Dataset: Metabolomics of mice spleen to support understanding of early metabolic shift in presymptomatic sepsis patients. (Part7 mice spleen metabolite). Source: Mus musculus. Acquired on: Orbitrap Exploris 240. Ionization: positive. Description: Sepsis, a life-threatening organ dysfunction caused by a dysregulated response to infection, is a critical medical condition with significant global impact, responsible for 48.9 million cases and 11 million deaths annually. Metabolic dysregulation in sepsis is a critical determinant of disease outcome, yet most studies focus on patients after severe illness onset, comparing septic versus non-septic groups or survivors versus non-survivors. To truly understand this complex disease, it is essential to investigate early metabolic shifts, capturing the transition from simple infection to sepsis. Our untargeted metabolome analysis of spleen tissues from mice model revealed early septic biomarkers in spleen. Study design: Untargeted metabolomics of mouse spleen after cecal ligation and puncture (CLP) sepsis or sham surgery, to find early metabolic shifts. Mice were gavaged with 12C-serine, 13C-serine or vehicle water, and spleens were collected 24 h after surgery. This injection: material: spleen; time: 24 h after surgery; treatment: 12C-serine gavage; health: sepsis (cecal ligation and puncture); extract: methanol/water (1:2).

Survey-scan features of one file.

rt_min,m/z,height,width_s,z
1.85,348.085,3.2e5,3,-
1.87,80.049,1.9e6,12,1
1.87,231.145,1.5e6,3,2
1.88,222.112,1.1e6,5,1
1.88,287.117,7.2e5,3,1
1.88,122.071,6.4e5,2,-
1.88,374.215,3.5e5,3,-
1.89,289.187,1.2e6,3,1
1.89,255.145,8.1e5,3,1
1.89,256.275,3.0e5,3,-
1.90,245.113,1.1e6,3,1
1.90,189.087,8.6e5,3,-
1.90,417.198,7.1e5,4,1
1.90,180.069,5.6e5,3,1
1.90,262.122,4.2e5,3,-
1.90,120.066,4.0e5,3,-
1.91,214.640,1.3e6,6,2
1.91,74.060,8.0e5,2,-
1.91,187.108,4.4e5,3,-
1.91,369.709,4.1e5,3,2
1.91,285.119,3.5e5,3,-
1.91,305.043,3.2e5,3,1
1.91,366.261,3.2e5,3,-
1.92,130.050,2.0e6,2,1
1.92,284.135,8.4e5,3,-
1.92,369.250,4.2e5,8,1
1.92,185.128,4.0e5,10,2
1.93,333.213,3.0e5,5,1
1.94,84.044,1.1e6,4,1
1.96,246.181,2.6e6,4,1
1.96,173.092,1.5e6,5,1
1.96,251.671,6.9e5,3,2
1.96,331.209,3.4e5,3,-
1.97,217.082,6.1e5,4,1
1.97,203.103,5.7e5,13,1
1.98,212.113,1.2e6,4,1
1.98,276.166,9.5e5,4,1
1.98,205.082,4.4e5,4,-
1.98,85.028,4.3e5,2,-
1.98,223.148,2.9e5,4,2
1.98,167.091,2.8e5,18,1
1.99,217.068,2.3e6,4,1
1.99,145.050,9.4e5,7,1
1.99,260.172,5.7e5,4,-
1.99,163.060,4.6e5,3,-
1.99,195.086,3.3e5,3,-
1.99,180.087,3.2e5,4,1
1.99,202.634,2.9e5,4,2
1.99,411.147,2.8e5,3,-
2.00,272.172,1.7e6,3,1
2.00,235.092,4.5e5,4,-
2.01,256.090,7.4e5,4,1
2.01,145.061,5.2e5,4,-
2.01,130.086,4.3e5,4,-
2.01,135.969,2.7e5,52,-
2.03,317.218,2.8e5,4,1
2.04,388.231,3.0e5,3,1
2.04,132.958,2.7e5,44,-
2.05,89.964,5.6e5,13,-
2.05,317.193,4.8e5,4,1
2.07,84.044,1.4e6,4,1
2.07,251.070,1.2e6,4,1
2.07,102.055,7.9e5,4,1
2.07,318.177,3.3e5,4,1
2.07,320.201,3.0e5,5,2
2.07,262.176,2.8e5,4,1
2.09,391.182,3.7e5,4,1
2.09,262.103,2.9e5,4,1
2.10,190.964,5.0e5,4,-
2.11,116.071,2.7e5,4,-
2.13,264.101,9.5e5,4,1
2.15,73.969,3.1e5,5,-
2.16,101.060,1.1e6,3,1
2.17,230.113,9.7e5,4,-
2.17,147.076,3.8e5,4,1
2.18,189.123,1.9e6,4,1
2.18,348.151,4.5e5,4,1
2.22,201.123,7.4e5,4,1
2.22,72.081,5.7e5,4,1
2.22,120.065,3.3e5,4,-
2.24,246.156,1.9e6,4,1
2.25,112.051,6.2e5,5,1
2.25,457.169,2.7e5,6,1
2.29,89.964,6.1e5,17,-
2.34,353.029,6.3e5,3,1
2.34,249.983,5.0e5,4,1
2.34,102.055,4.0e5,4,1
2.34,352.021,3.1e5,4,-
2.35,278.153,8.0e5,4,1
2.35,461.225,4.6e5,12,1
2.35,80.049,4.3e5,7,-
2.39,193.097,2.8e5,4,1
2.39,201.632,2.6e5,5,2
2.40,231.116,5.8e5,18,2
2.40,69.045,3.6e5,30,-
2.41,274.187,1.5e6,4,1
2.41,237.090,4.6e5,4,1
2.44,289.187,2.3e6,5,1
2.44,117.959,1.5e6,66,-
2.44,73.969,3.6e5,11,-
